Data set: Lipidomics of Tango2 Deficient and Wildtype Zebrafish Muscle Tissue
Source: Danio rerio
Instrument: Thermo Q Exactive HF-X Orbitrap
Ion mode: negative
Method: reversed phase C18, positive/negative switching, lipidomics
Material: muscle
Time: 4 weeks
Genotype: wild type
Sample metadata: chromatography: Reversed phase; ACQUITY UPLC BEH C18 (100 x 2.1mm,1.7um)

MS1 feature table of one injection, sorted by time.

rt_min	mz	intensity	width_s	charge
8.06	826.467	5.5e5	5	-
8.06	864.539	3.8e5	7	-
8.06	332.997	2.9e5	7	-
8.06	581.516	2.5e5	11	-
8.08	900.482	2.7e6	11	1
8.08	1019.428	8.1e5	8	1
8.08	826.562	6.3e5	15	-
8.08	604.463	5.7e5	18	-
8.08	566.525	5.3e5	10	-
8.08	828.484	4.8e5	14	-
8.08	842.559	4.4e5	7	-
8.08	257.819	4.0e5	7	-
8.08	221.842	3.7e5	5	-
8.08	494.107	3.3e5	5	-
8.08	833.576	3.2e5	15	-
8.08	978.427	3.1e5	7	-
8.10	884.508	1.2e6	12	1
8.10	876.544	1.1e6	8	1
8.10	968.469	5.8e5	10	-
8.10	916.456	4.7e5	8	-
8.10	493.464	4.4e5	30	-
8.10	980.428	4.0e5	8	-
8.13	566.444	1.3e6	8	1
8.13	1657.035	1.1e6	12	-
8.13	683.048	4.3e5	30	-
8.15	863.525	2.2e6	18	-
8.15	1465.974	8.4e5	65	-
8.15	832.572	7.1e5	15	-
8.15	619.532	3.3e5	18	-
8.15	551.470	3.1e5	16	-
8.15	341.003	2.8e5	47	-
8.17	1650.081	1.2e6	10	1
8.17	1059.481	6.6e5	8	1
8.17	1365.980	5.5e5	57	-
8.17	1728.032	4.2e5	8	1
8.17	701.586	2.7e5	18	-
8.20	1706.048	1.9e6	12	1
8.20	889.537	1.9e6	11	1
8.20	769.483	9.9e5	9	-
8.20	1768.084	4.2e5	7	-
